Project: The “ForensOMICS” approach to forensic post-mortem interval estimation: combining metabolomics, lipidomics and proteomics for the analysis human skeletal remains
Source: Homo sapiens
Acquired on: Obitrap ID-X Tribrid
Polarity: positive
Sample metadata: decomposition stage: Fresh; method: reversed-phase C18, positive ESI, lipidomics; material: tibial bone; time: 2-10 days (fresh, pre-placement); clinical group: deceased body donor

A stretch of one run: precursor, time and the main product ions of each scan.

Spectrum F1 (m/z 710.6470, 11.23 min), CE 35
<masses>89.0604 133.0871 369.3553 381.7479 496.2736 497.2759 577.5813 609.4038 665.4659 692.6927</masses>
<heights>75.6 100.0 45.0 31.0 82.9 55.7 31.3 79.3 96.2 40.7</heights>

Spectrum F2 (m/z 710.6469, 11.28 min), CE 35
<masses>89.0604 133.0870 369.3560 437.3313 441.2125 497.2773 553.5306 577.5249 609.4007 665.4702</masses>
<heights>87.3 48.1 98.2 44.2 44.5 57.2 36.4 35.7 73.2 100.0</heights>

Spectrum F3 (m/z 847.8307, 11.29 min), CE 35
<masses>192.9735 227.2010 242.8236 335.0529 520.5111 522.5261 567.4391 623.5035 784.7602 802.7667</masses>
<heights>25.7 24.3 21.7 21.5 26.9 100.0 35.3 28.4 44.8 34.8</heights>

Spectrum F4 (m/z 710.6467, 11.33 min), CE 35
<masses>89.0602 312.9474 327.0814 440.2103 496.2744 497.2768 577.5223 609.4024 658.9674 665.4683</masses>
<heights>48.7 26.7 35.9 29.5 32.3 52.7 26.5 49.1 25.9 100.0</heights>

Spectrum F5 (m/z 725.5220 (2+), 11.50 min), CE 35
<masses>133.0861 134.0894 147.3538 173.4545 173.4640 177.1124 221.1391 551.5021 717.5067 1213.8805</masses>
<heights>100.0 14.3 17.4 16.4 33.8 51.1 27.7 12.0 16.9 14.8</heights>

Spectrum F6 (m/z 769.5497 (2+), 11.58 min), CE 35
<masses>133.0861 173.4545 173.4640 177.1124 221.1386 341.3430 397.2449 761.0327 769.5422 1256.9114</masses>
<heights>100.0 42.1 85.0 44.4 23.5 17.5 14.8 14.4 13.8 16.9</heights>

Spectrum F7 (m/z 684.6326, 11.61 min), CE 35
<masses>173.4565 173.4662 369.3533 429.0898 667.5355</masses>
<heights>21.9 8.8 100.0 8.3 13.1</heights>

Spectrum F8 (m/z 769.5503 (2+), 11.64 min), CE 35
<masses>133.0862 147.3583 147.3676 173.4622 177.1126 221.1389 341.3431 353.2186 761.5396 769.5471</masses>
<heights>100.0 30.8 13.8 56.0 50.8 24.3 22.6 14.2 14.3 22.2</heights>

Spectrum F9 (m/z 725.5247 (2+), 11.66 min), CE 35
<masses>133.0861 173.4603 177.1125 221.1388 243.1518 283.1764 341.3422 717.5099 725.5233 1004.6198</masses>
<heights>78.5 100.0 47.7 18.1 12.2 9.2 13.1 9.6 10.9 9.4</heights>

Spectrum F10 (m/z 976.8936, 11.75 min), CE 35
<masses>169.1998 377.3777 394.2566 493.3935 605.5520 615.4935 634.5988 670.7950 671.5031 891.7008</masses>
<heights>52.6 56.2 58.4 77.0 55.7 100.0 51.8 55.8 49.6 71.5</heights>

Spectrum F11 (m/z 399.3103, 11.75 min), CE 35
<masses>71.0856 107.9757 109.9992 111.0444 129.0545 147.0658 223.7474 296.2958 377.3590 399.3096</masses>
<heights>15.3 13.6 15.8 16.6 24.8 16.7 16.3 22.8 17.2 100.0</heights>

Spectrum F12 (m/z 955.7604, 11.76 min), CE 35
<masses>243.7797 467.7593 483.6687 487.3769 585.4138 684.5308 760.8127 768.6253 797.6270 813.6231</masses>
<heights>16.2 16.9 15.9 23.3 24.1 34.3 18.8 38.0 100.0 49.3</heights>

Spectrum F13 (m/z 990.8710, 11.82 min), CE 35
<masses>121.1015 229.7725 263.3211 384.2921 398.6838 573.4879 661.6137 664.4598 899.0474 916.5952</masses>
<heights>27.3 26.7 25.2 30.3 31.9 36.7 100.0 34.9 35.9 36.5</heights>

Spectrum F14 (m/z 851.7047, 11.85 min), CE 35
<masses>95.0860 116.0018 180.2112 206.9521 253.9707 263.1634 303.6791 730.3937 832.3555 851.7081</masses>
<heights>4.4 3.5 5.3 5.0 6.3 8.7 6.7 6.3 8.1 100.0</heights>

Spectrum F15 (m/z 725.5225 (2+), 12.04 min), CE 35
<masses>133.0861 134.0898 173.4554 173.4650 177.1124 199.1257 221.1387 221.6413 341.3426 385.3689</masses>
<heights>100.0 10.3 49.2 49.4 49.2 16.6 25.9 11.3 12.9 10.2</heights>

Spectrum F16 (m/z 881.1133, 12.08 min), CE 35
<masses>133.0861 177.1129 200.8901 388.3340 406.1853 423.3962 425.3826 599.1476 756.2917 804.4573</masses>
<heights>100.0 67.8 61.5 62.8 62.3 61.5 65.1 72.5 68.2 63.8</heights>

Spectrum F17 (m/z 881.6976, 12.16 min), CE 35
<masses>136.9967 145.1731 150.9731 230.0404 430.9398 478.4147 599.5042 788.2310 813.6990 881.6878</masses>
<heights>22.6 28.1 26.2 25.6 34.1 33.6 63.3 30.1 100.0 77.2</heights>

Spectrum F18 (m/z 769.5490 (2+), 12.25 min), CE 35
<masses>133.0861 173.4588 177.1125 199.1257 221.1391 385.3697 761.0344 761.5381 769.5468 1301.9314</masses>
<heights>98.5 100.0 40.4 15.4 16.3 14.7 14.0 14.4 24.6 14.5</heights>

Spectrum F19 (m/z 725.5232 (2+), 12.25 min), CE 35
<masses>133.0862 134.0896 147.3407 147.3497 147.3603 147.3698 173.4572 177.1125 221.1387 717.5139</masses>
<heights>100.0 18.2 16.0 19.5 29.1 15.7 58.8 54.8 29.6 20.0</heights>

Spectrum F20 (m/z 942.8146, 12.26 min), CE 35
<masses>100.1122 249.8250 272.9517 275.2024 393.3890 585.0314 602.5973 615.5005 682.5358 924.3550</masses>
<heights>100.0 38.7 42.4 40.3 45.4 38.6 44.9 71.0 44.8 40.4</heights>

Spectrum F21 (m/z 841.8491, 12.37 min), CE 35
<masses>133.0860 212.2539 223.0066 227.2013 228.2035 247.9362 263.1195 454.7935 570.0458 641.8652</masses>
<heights>66.5 66.9 67.7 85.1 74.5 65.3 65.3 75.5 100.0 87.8</heights>

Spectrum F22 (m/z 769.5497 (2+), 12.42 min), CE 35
<masses>133.0861 173.4598 177.1125 221.1392 283.1758 341.3422 353.2181 385.3682 769.5469 1125.8219</masses>
<heights>100.0 83.5 39.7 19.5 11.4 22.1 11.6 15.5 18.0 10.6</heights>

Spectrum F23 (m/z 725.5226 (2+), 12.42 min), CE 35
<masses>133.0860 173.4569 173.4664 177.1124 199.1255 221.1390 341.3423 342.3445 397.2446 1213.8827</masses>
<heights>100.0 82.9 26.2 48.9 11.1 18.4 13.6 12.7 12.4 13.6</heights>

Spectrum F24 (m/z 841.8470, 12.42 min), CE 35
<masses>89.0598 103.9987 143.1865 148.9676 249.9714 254.8847 662.0379 831.6589</masses>
<heights>43.3 51.3 68.3 72.7 87.5 100.0 95.8 91.8</heights>

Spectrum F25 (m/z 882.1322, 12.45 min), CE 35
<masses>95.0855 97.9706 97.9744 340.3670 577.5136 578.5228 598.4920 599.4951 624.5074 625.5092</masses>
<heights>43.0 51.7 91.6 33.4 63.8 57.2 73.3 100.0 65.8 99.0</heights>

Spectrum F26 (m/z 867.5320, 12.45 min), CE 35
<masses>190.0975 196.1443 210.1541 246.2432 265.3001 505.1190 740.2177</masses>
<heights>82.8 78.2 97.3 76.2 93.7 93.2 100.0</heights>

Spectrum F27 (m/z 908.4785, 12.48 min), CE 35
<masses>95.0855 133.0862 221.0074 260.9989 270.9965 503.6066 577.5203 625.5067 739.0413 739.1158</masses>
<heights>60.8 68.9 70.6 62.2 64.1 70.1 100.0 79.3 69.1 69.3</heights>

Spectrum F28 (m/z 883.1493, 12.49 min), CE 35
<masses>95.0856 98.0825 98.0856 98.9347 103.0492 114.1466 197.0528 868.5267 880.1347</masses>
<heights>97.7 51.7 95.5 46.3 39.7 46.2 62.4 100.0 83.8</heights>

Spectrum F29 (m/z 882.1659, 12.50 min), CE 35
<masses>95.0856 97.9705 97.9746 577.5131 579.5285 599.4943 600.5057 601.5160 624.5078 625.5103</masses>
<heights>81.2 67.1 100.0 82.8 45.8 51.2 58.8 40.4 85.5 56.6</heights>

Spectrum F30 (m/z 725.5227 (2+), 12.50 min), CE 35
<masses>133.0861 134.0898 147.3552 147.3647 147.3752 173.4558 173.4649 177.1124 453.3605 1250.2301</masses>
<heights>100.0 14.3 37.8 24.5 19.2 51.3 32.1 25.2 15.1 16.3</heights>

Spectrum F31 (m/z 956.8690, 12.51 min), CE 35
<masses>100.1122 214.8350 244.9868 247.1149 252.9983 264.7234 329.8669 339.1370 427.2267 477.2094</masses>
<heights>100.0 16.9 17.0 17.0 20.3 16.6 20.3 18.5 21.9 21.7</heights>

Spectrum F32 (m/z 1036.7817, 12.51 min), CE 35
<masses>133.0861 177.1131 383.4382 483.7560 515.3146 571.6102 764.2335 838.9403 906.7621 1036.7742</masses>
<heights>49.1 24.8 15.2 14.9 16.2 14.4 16.7 18.4 31.5 100.0</heights>

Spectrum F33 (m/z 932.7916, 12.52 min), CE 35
<masses>212.7699 282.0018 377.3652 388.8768 434.0740 615.4996 834.3938 932.7858</masses>
<heights>41.3 43.3 45.2 45.5 48.3 54.1 51.8 100.0</heights>

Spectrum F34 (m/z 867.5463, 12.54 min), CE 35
<masses>94.0522 114.8511 120.0007 139.8719 295.8273 473.2413 502.3577</masses>
<heights>53.6 52.0 54.1 82.0 84.7 100.0 88.8</heights>

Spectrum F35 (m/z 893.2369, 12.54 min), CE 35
<masses>399.3422 413.9234 426.7075 429.3216 497.1608 525.0931 577.5195 601.5216 857.7631 885.8271</masses>
<heights>51.8 50.0 56.1 51.9 59.7 57.9 93.6 100.0 59.8 66.3</heights>

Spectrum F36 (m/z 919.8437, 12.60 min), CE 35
<masses>121.1012 129.0625 129.9360 157.8162 240.0020 494.2623 497.0455 509.0370 531.1460 645.9710</masses>
<heights>74.6 71.8 62.1 68.2 84.7 91.4 92.9 87.5 98.7 100.0</heights>

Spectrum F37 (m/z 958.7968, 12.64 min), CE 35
<masses>513.6173 560.3286 596.5889 654.2881 958.7933</masses>
<heights>4.0 4.6 4.5 4.4 100.0</heights>

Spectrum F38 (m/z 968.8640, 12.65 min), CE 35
<masses>133.0861 307.2169 325.0505 395.9632 403.9628 408.3768 446.0463 613.4291 680.6744 842.7266</masses>
<heights>87.5 65.6 68.5 63.1 70.2 73.5 82.6 100.0 69.6 85.0</heights>

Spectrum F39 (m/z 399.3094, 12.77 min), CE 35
<masses>71.0856 101.0600 129.0549 147.0655 184.8302 197.8724 202.8996 296.2926 317.9053 399.3095</masses>
<heights>26.7 22.5 19.6 15.6 14.7 15.9 14.7 20.7 15.6 100.0</heights>

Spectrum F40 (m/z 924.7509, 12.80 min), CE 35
<masses>133.0865 351.2176 395.0096 449.9355 467.3153 708.0928 731.5385 855.0185 856.7382 924.7540</masses>
<heights>26.7 22.3 24.3 22.4 25.2 26.1 23.5 23.2 25.6 100.0</heights>

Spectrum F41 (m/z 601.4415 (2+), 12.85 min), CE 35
<masses>133.0860 147.3454 147.3562 147.3656 147.3761 173.4538 173.4630 177.1125 221.1393 417.2616</masses>
<heights>100.0 18.0 36.7 18.5 21.0 17.6 71.3 30.3 17.8 18.1</heights>

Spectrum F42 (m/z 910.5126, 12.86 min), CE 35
<masses>133.0861 221.1396 318.6866 352.0453 477.4127 530.8907 605.5412 607.2744 627.5270 736.9825</masses>
<heights>72.5 49.7 44.9 47.9 51.2 49.5 71.8 46.0 100.0 61.6</heights>

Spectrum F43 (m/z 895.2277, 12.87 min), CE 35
<masses>110.8907 246.0860 258.1345 285.2122 299.8250 603.5385 809.2281 816.9104 858.3989</masses>
<heights>54.0 76.2 71.9 75.2 93.8 84.1 94.4 96.7 100.0</heights>

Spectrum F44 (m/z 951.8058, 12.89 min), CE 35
<masses>136.1528 176.2033 182.8925 218.2543 264.0499 309.3730 327.3580 604.1779 680.5327</masses>
<heights>67.2 88.2 73.8 91.5 90.4 85.4 88.7 90.6 100.0</heights>

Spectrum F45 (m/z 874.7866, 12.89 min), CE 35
<masses>125.0279 263.0370 308.8395 493.4995 575.5052 577.5199 601.5211 671.6881 771.3524 797.8093</masses>
<heights>14.1 21.8 21.6 23.4 100.0 79.6 68.3 21.8 21.3 21.6</heights>

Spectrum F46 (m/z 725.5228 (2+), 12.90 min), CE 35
<masses>124.0807 133.0860 173.4599 177.1124 199.1262 221.1388 283.1755 341.3417 725.5248 1125.8362</masses>
<heights>9.7 87.9 100.0 47.0 12.4 11.7 10.4 14.9 16.3 10.2</heights>

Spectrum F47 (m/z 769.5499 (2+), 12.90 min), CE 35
<masses>133.0861 173.4599 177.1124 199.1255 221.1390 243.1521 341.3434 385.3687 769.5468 1203.2506</masses>
<heights>55.7 100.0 30.2 9.5 15.8 11.9 13.2 11.1 11.2 8.2</heights>

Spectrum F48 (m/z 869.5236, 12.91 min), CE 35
<masses>103.8526 106.9377 152.1067 152.8760 186.8874 218.1384 480.2610 731.9790</masses>
<heights>51.8 57.6 56.5 59.5 76.1 75.1 83.2 100.0</heights>

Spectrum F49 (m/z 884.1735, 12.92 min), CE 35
<masses>95.0855 578.5256 579.5279 599.5010 600.5054 601.5078 605.5408 625.5209 626.5222 627.5261</masses>
<heights>33.6 37.3 69.8 35.0 81.8 40.2 49.2 40.2 100.0 49.2</heights>

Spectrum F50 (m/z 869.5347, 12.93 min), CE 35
<masses>140.8778 143.1193 143.9649 151.8895 187.2188 242.2196 307.1036 391.8931 420.2504 837.5873</masses>
<heights>65.1 66.1 80.0 69.5 87.3 97.8 85.0 88.0 96.4 100.0</heights>

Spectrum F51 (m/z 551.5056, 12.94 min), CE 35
<masses>83.0857 85.1012 119.0395 133.0863 199.8335 207.7893 307.8206 551.5051</masses>
<heights>7.7 10.8 6.9 10.7 7.8 8.2 7.5 100.0</heights>

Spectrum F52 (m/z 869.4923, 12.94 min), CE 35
<masses>161.8936 189.9078 287.1858 343.9311 428.4724 499.3389 555.4865 639.1055 714.5746</masses>
<heights>63.5 71.1 75.7 70.2 77.2 84.7 82.0 76.9 100.0</heights>

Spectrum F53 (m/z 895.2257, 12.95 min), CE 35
<masses>93.0304 150.8276 156.0090 450.6560</masses>
<heights>43.6 69.1 76.4 100.0</heights>

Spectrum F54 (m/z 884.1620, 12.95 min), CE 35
<masses>95.0857 419.4758 578.5251 579.5266 599.4991 600.5066 601.5078 604.5412 626.5242 627.5306</masses>
<heights>40.9 32.3 47.5 87.9 51.4 100.0 81.3 37.9 90.7 38.6</heights>

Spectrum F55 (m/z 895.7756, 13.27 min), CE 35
<masses>92.8669 95.0858 101.9862 116.0786 482.5766 601.5191 895.7668</masses>
<heights>1.3 2.4 1.5 1.6 3.2 3.3 100.0</heights>

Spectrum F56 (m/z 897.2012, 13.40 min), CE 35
<masses>325.9788 433.8596 442.5368 480.0932 504.1143 599.5053 614.5697 686.5641 713.0357 837.0804</masses>
<heights>50.3 55.0 46.6 50.9 53.1 100.0 51.9 50.2 57.4 52.9</heights>

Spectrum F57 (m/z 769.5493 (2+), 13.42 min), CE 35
<masses>133.0861 147.3571 147.3665 173.4609 177.1126 221.1390 385.3701 761.0345 769.5410 1169.8524</masses>
<heights>100.0 30.3 14.6 66.7 55.7 43.4 19.6 13.7 13.8 11.8</heights>

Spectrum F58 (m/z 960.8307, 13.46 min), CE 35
<masses>98.9834 100.1122 103.9507 106.9453 107.9504 108.0045 149.8116 252.7555 338.3900 943.8046</masses>
<heights>57.4 61.1 57.2 48.7 54.9 54.1 73.3 92.9 93.8 100.0</heights>

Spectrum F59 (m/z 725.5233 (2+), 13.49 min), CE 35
<masses>133.0861 173.4573 173.4668 177.1124 199.1256 221.1386 385.3687 717.5103 725.5198 1256.9055</masses>
<heights>100.0 74.2 15.2 37.2 11.7 24.0 11.6 12.6 15.7 10.9</heights>

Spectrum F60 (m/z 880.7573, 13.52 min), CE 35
<masses>93.8823 95.0854 97.8527 99.1007 110.1368 127.1227 226.1400 289.9532 577.5230</masses>
<heights>42.5 54.5 42.0 43.4 42.9 61.0 69.2 73.1 100.0</heights>

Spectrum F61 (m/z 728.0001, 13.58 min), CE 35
<masses>89.0604 101.8851 133.0870 139.9468 148.0971 155.1952 184.1228 340.3358</masses>
<heights>100.0 38.0 95.0 38.6 33.9 34.8 34.1 41.2</heights>

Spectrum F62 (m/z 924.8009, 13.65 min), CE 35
<masses>106.8823 133.0863 156.8669 278.9520 425.1788 501.3105 563.7117 924.8077</masses>
<heights>2.7 4.5 3.2 3.8 4.1 5.6 4.5 100.0</heights>

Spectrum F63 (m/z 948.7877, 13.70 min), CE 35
<masses>135.1289 181.2330 188.8316 210.2330 222.9372 288.8958 594.3191 667.8193 832.2758 887.0822</masses>
<heights>70.5 77.7 70.2 67.1 82.6 75.7 100.0 81.7 85.1 77.8</heights>

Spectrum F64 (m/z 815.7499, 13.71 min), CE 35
<masses>89.0598 124.9999 184.0737 244.0715 318.3558 520.1461 815.7493</masses>
<heights>3.0 5.9 100.0 3.0 3.1 3.5 30.0</heights>

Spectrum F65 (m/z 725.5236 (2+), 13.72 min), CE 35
<masses>133.0860 173.4610 177.1124 221.1387 241.9034 341.3419 353.2175 577.5187 717.0065 725.5176</masses>
<heights>62.1 100.0 33.7 10.5 7.1 8.9 10.9 7.3 9.7 7.6</heights>

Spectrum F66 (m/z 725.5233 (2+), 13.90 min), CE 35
<masses>133.0862 173.4561 173.4657 177.1124 221.1395 248.5128 283.5158 1168.8678 1337.4939 1433.4412</masses>
<heights>36.7 100.0 51.7 34.3 9.7 9.1 10.4 9.7 11.2 12.5</heights>

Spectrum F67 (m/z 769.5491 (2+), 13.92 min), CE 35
<masses>133.0861 147.3386 147.3491 147.3589 173.4628 177.1125 221.1390 341.3430 872.5442 1169.8613</masses>
<heights>100.0 15.1 17.3 33.1 68.0 68.8 35.4 22.5 17.2 17.4</heights>

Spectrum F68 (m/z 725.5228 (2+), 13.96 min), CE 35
<masses>133.0861 147.3539 147.3634 173.4553 173.4643 177.1125 313.2756 453.3223 577.5190 718.0125</masses>
<heights>100.0 35.0 19.5 25.2 39.0 48.2 15.2 20.4 39.5 16.3</heights>

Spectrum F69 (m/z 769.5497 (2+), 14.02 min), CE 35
<masses>133.0860 147.3545 147.3644 173.4563 173.4657 177.1123 221.1390 341.3427 761.5358 1391.0352</masses>
<heights>100.0 50.1 33.1 76.5 37.9 72.2 39.0 24.6 25.3 23.6</heights>

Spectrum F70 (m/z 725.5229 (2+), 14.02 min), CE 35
<masses>133.0860 173.4619 177.1129 221.1391 249.5899 402.3342 717.5120 912.9382 1027.9489 1067.2325</masses>
<heights>44.1 100.0 19.0 16.3 9.2 8.6 8.2 9.6 10.4 9.3</heights>

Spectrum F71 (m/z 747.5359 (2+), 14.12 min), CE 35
<masses>133.0861 134.0890 147.3579 173.4550 173.4653 177.1124 341.3428 432.9530 905.5161 1038.7705</masses>
<heights>83.7 21.2 19.2 100.0 96.3 38.6 20.4 18.9 18.7 18.2</heights>

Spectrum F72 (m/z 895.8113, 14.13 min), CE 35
<masses>202.0504 239.2213 271.2183 283.3294 360.8305 470.7419 608.3127 613.4854 720.8953 895.8152</masses>
<heights>2.9 3.0 3.3 2.8 3.1 2.8 3.0 4.7 3.1 100.0</heights>

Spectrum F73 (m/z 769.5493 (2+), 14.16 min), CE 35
<masses>133.0860 147.3297 147.3594 173.4528 173.4625 177.1123 199.1251 221.1387 243.1521 341.3417</masses>
<heights>100.0 13.7 27.7 13.7 54.0 42.5 12.2 25.1 16.1 13.7</heights>

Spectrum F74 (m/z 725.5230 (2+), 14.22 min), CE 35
<masses>133.0861 173.4563 173.4659 177.1125 221.1391 283.1753 917.5806 1125.8292 1169.8540 1213.8827</masses>
<heights>94.9 100.0 46.2 51.4 28.4 21.6 11.7 13.3 11.6 17.0</heights>

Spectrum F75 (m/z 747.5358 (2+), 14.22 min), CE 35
<masses>133.0861 173.4571 173.4665 177.1122 287.2438 324.0955 369.6782 574.9022 731.5435 827.0005</masses>
<heights>32.7 100.0 27.3 18.1 8.1 6.6 6.7 8.1 9.0 8.1</heights>

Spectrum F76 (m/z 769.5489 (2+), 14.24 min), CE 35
<masses>133.0862 173.4604 177.1127 282.8361 312.3568 345.9058 653.3262 769.5383 1115.1251 1283.7982</masses>
<heights>29.5 100.0 13.7 6.5 7.2 7.5 7.3 9.1 7.0 7.0</heights>

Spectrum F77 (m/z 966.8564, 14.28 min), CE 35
<masses>109.1017 133.0860 169.8004 282.0589 369.0030 378.1283 519.4081 802.8903 852.6813 966.8553</masses>
<heights>3.6 4.8 3.6 3.8 3.7 4.3 3.5 3.7 4.4 100.0</heights>

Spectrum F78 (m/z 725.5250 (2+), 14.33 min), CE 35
<masses>133.0861 173.4594 177.1124 199.1257 221.1388 341.3430 385.3697 717.0081 725.5225 828.5173</masses>
<heights>100.0 58.1 48.8 22.8 33.0 16.6 16.2 14.9 17.6 12.2</heights>

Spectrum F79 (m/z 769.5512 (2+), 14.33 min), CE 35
<masses>133.0860 173.4572 173.4662 177.1125 221.1388 243.1519 265.1646 309.1910 341.3417 385.3690</masses>
<heights>100.0 62.5 13.0 59.9 27.6 12.6 11.8 11.3 14.3 10.7</heights>

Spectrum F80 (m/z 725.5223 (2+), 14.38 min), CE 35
<masses>133.0860 161.1177 173.4541 173.4633 177.1125 221.1389 692.0923 731.6262 1137.7166 1306.7662</masses>
<heights>63.7 15.4 36.0 100.0 45.3 28.5 18.3 14.5 14.4 14.4</heights>

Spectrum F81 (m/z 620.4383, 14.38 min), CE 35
<masses>89.0598 121.0652 133.0863 227.2008 233.1911 239.1493 277.2159 491.2880 603.4139 620.4413</masses>
<heights>58.3 31.2 44.0 33.1 36.5 39.4 27.3 22.9 48.9 100.0</heights>

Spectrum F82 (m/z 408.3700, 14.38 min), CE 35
<masses>70.0562 79.9777 89.0598 126.9172 133.0861 195.1227 196.1264 332.0728</masses>
<heights>37.9 37.8 80.6 35.9 42.8 100.0 49.2 46.1</heights>

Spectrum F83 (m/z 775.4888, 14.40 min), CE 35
<masses>89.0598 111.0918 128.1173 184.0750 293.9629 325.2769 392.0023 409.3908 609.3201 704.8152</masses>
<heights>57.8 100.0 46.5 57.5 56.8 58.9 66.9 52.7 76.7 59.9</heights>

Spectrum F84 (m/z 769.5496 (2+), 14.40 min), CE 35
<masses>133.0861 148.6845 173.4561 173.4656 177.1125 221.1383 324.3805 454.2234 502.4464 1175.8278</masses>
<heights>94.1 9.7 100.0 54.7 44.7 11.4 10.0 10.5 11.1 10.6</heights>

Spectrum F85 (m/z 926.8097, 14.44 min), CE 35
<masses>143.8227 236.0486 257.3155 362.2246 578.0831 713.2806 838.2516 866.8646</masses>
<heights>68.1 79.1 94.4 82.7 90.5 88.3 85.9 100.0</heights>

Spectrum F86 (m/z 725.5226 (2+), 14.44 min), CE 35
<masses>133.0861 173.4563 173.4659 177.1123 221.1385 388.7282 453.3576 560.8253 1333.2915 1411.9946</masses>
<heights>46.9 100.0 43.4 28.7 17.6 12.3 14.2 11.3 13.3 11.6</heights>

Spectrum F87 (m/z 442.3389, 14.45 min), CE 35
<masses>95.9641 104.9270 117.0910 318.0062 327.1103 372.2548</masses>
<heights>41.6 50.3 100.0 42.8 49.4 46.3</heights>

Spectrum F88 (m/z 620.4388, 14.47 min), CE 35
<masses>89.0598 133.0862 177.1125 227.2009 233.1907 277.2168 321.2431 491.2862 603.4117 620.4418</masses>
<heights>42.7 36.8 11.6 16.2 16.9 27.8 15.9 19.6 49.7 100.0</heights>

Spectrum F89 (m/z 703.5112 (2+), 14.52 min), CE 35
<masses>133.0861 173.4563 173.4658 177.1125 221.1390 341.3428 385.3669 686.5185 707.5161 1212.8799</masses>
<heights>100.0 85.0 41.1 33.0 22.1 22.1 19.8 19.3 12.9 15.1</heights>

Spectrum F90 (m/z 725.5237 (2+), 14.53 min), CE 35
<masses>133.0861 173.4590 177.1124 221.1388 341.3432 397.2443 717.0118 717.5109 725.5210 1168.8450</masses>
<heights>100.0 67.8 49.9 23.8 15.6 12.3 13.9 18.8 13.9 11.7</heights>

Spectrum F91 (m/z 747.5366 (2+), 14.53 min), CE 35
<masses>133.0861 134.0894 173.4564 173.4660 177.1125 221.1387 341.3432 353.2182 547.3326 730.5417</masses>
<heights>100.0 13.5 49.4 19.1 56.2 33.2 14.9 13.1 12.9 42.3</heights>

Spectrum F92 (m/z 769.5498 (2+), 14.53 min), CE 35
<masses>133.0861 173.4613 177.1126 199.1257 221.1388 283.1752 341.3428 385.3695 761.5360 769.5400</masses>
<heights>100.0 72.1 44.9 13.4 35.1 11.0 15.6 14.5 16.0 12.1</heights>

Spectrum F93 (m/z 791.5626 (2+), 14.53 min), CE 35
<masses>133.0860 147.3529 147.3632 173.4547 173.4642 177.1124 221.1390 493.3897 774.5665 783.5546</masses>
<heights>100.0 25.8 28.5 30.6 41.8 47.3 19.7 27.7 25.2 14.0</heights>

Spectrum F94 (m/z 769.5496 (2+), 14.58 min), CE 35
<masses>133.0861 173.4542 173.4639 175.0969 177.1126 221.1387 243.1517 283.1771 309.1911 341.3432</masses>
<heights>100.0 38.9 79.5 9.3 46.2 29.1 10.2 9.3 11.6 12.3</heights>

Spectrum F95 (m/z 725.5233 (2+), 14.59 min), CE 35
<masses>133.0861 134.0896 147.3568 147.3667 147.3762 173.4545 173.4637 177.1124 871.5775 1081.7947</masses>
<heights>100.0 18.7 50.3 25.6 18.5 31.3 66.4 33.3 17.5 21.1</heights>

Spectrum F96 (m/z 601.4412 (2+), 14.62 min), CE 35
<masses>133.0861 147.3380 147.3478 147.3585 147.3775 173.4617 417.2589 585.4468 818.9828 1010.7617</masses>
<heights>63.6 16.9 21.2 42.5 17.7 100.0 24.6 20.2 17.6 19.0</heights>

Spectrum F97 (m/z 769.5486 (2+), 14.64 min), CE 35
<masses>133.0860 173.4604 177.1126 221.1387 283.1761 341.3424 382.1961 538.7900 850.3353 1257.9091</masses>
<heights>54.4 100.0 23.9 12.9 11.1 9.5 8.3 7.2 7.3 7.9</heights>

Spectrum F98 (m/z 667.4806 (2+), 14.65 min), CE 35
<masses>133.0862 147.3572 147.3673 147.3775 173.4560 173.4655 177.1129 283.2639 311.2952 1193.5730</masses>
<heights>100.0 72.5 26.6 31.1 87.2 55.9 40.6 27.0 27.4 26.8</heights>

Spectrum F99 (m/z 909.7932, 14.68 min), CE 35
<masses>133.0860 139.1841 143.0013 198.9876 307.7231 321.0858 462.9225 578.4254 743.2915 909.7960</masses>
<heights>91.5 51.3 57.0 60.5 60.5 71.2 76.2 72.1 72.1 100.0</heights>

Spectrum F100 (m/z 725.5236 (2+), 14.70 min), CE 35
<masses>133.0861 173.4615 177.1125 199.1258 221.1392 283.1765 385.3712 441.2700 725.5215 1004.6266</masses>
<heights>100.0 95.1 44.8 17.3 16.5 9.2 9.7 10.6 14.3 8.8</heights>

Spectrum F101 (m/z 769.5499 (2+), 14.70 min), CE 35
<masses>133.0860 173.4571 173.4660 175.0968 177.1124 221.1387 283.1770 341.3430 761.5363 769.5482</masses>
<heights>100.0 60.0 15.3 12.3 56.5 17.0 10.3 14.2 10.5 20.1</heights>

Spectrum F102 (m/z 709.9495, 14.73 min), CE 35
<masses>89.0604 383.1456 384.1489 439.2074 440.2119 495.2711 496.2749 552.3381 608.4016 664.4644</masses>
<heights>28.7 30.3 31.7 26.2 53.4 40.7 97.3 48.9 62.1 100.0</heights>

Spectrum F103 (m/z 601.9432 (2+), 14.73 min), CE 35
<masses>133.0860 134.0893 173.4617 177.1122 416.2576 417.2600 621.1794 697.6106 985.0026 1130.9026</masses>
<heights>19.5 9.8 100.0 7.5 15.2 8.1 6.9 6.8 6.8 7.8</heights>

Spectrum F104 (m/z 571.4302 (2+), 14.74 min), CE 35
<masses>133.0860 173.4529 173.4620 177.1124 371.2301 372.2335 373.2337 429.2659 555.4344 573.3647</masses>
<heights>55.2 21.1 100.0 22.2 18.7 13.4 15.7 13.9 29.5 27.8</heights>

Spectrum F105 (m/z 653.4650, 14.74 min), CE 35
<masses>89.0597 97.8626 147.1851 395.9117 436.3494 519.1407 570.0654 570.1788 635.4800 651.3872</masses>
<heights>73.7 100.0 82.0 70.5 93.7 67.5 76.6 90.0 90.0 83.9</heights>

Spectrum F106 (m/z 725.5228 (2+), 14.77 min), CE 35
<masses>133.0860 173.4599 177.1125 283.1747 342.0310 386.6552 409.3115 478.0938 570.8493 1006.6374</masses>
<heights>34.3 100.0 22.1 7.1 8.9 7.1 7.7 7.3 7.4 9.0</heights>

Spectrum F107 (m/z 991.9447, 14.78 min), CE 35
<masses>114.8457 134.8770 136.0869 136.0929 225.1576 240.7426 852.8935</masses>
<heights>54.0 63.2 67.1 57.3 94.7 81.5 100.0</heights>

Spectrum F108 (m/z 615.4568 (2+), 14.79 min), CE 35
<masses>117.0911 133.0860 134.0894 173.4540 173.4629 537.6835 617.4096 617.4590 617.5760 1174.6675</masses>
<heights>12.7 32.4 13.3 21.2 100.0 12.9 49.4 17.9 30.4 12.7</heights>

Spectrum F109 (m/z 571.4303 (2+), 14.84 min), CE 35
<masses>133.0861 134.0896 173.4551 173.4641 177.1123 327.2025 371.2292 373.2345 555.4371 573.3652</masses>
<heights>100.0 25.7 76.9 98.3 38.4 23.4 53.8 44.7 30.9 83.4</heights>

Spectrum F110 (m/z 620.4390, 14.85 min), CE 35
<masses>89.0597 121.0648 133.0860 177.1126 207.9029 207.9745 227.2017 233.1903 603.4137 620.4424</masses>
<heights>66.2 26.3 67.4 44.1 23.8 27.4 34.1 36.2 45.0 100.0</heights>

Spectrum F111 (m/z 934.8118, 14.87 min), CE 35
<masses>103.0540 139.9026 313.6702 436.1797 556.1348 601.5183 603.5316 605.5486 617.5086 768.1642</masses>
<heights>39.3 39.3 58.4 59.1 53.7 100.0 96.5 68.9 79.9 70.7</heights>

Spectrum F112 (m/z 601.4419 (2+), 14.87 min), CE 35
<masses>133.0862 173.4598 177.1124 184.5428 416.2588 417.2610 489.8539 585.4554 642.5596 834.4183</masses>
<heights>15.8 100.0 7.1 6.0 8.0 7.7 6.4 7.6 6.7 6.2</heights>

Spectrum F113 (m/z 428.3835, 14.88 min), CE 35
<masses>80.9478 88.9155 103.0391 147.0654</masses>
<heights>100.0 58.7 93.8 62.2</heights>

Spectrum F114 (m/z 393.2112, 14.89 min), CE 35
<masses>70.0256 70.9326 80.9479 98.0182 133.0865 276.3211 281.7428 288.9598 291.1926 393.2111</masses>
<heights>7.8 7.6 15.4 7.4 8.3 7.4 7.6 7.4 8.3 100.0</heights>

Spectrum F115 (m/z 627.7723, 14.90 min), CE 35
<masses>85.1012 87.0442 89.0599 113.9547 128.1645 133.0863 221.1386 224.9696 363.0235 581.4690</masses>
<heights>27.3 38.4 98.6 30.0 29.2 100.0 35.0 30.0 31.4 30.9</heights>

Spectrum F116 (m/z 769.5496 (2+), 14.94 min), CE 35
<masses>133.0860 173.4550 173.4653 177.1044 177.1124 221.1384 309.1920 341.3426 397.2440 769.5477</masses>
<heights>100.0 52.1 46.3 9.5 49.4 9.8 10.6 13.0 10.4 18.6</heights>

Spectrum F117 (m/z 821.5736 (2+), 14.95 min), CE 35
<masses>147.3430 147.3525 147.3631 173.4560 173.4656 177.1127 523.4723 549.4880 551.5049 577.5190</masses>
<heights>26.9 39.4 36.2 62.6 38.6 20.0 65.3 100.0 24.9 56.2</heights>

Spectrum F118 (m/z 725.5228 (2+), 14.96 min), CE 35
<masses>133.0860 173.4589 177.1124 231.8639 378.2195 705.8717 718.5137 1040.3833 1138.7126 1194.6755</masses>
<heights>43.2 100.0 18.3 7.7 7.7 10.8 10.2 7.9 8.6 9.0</heights>
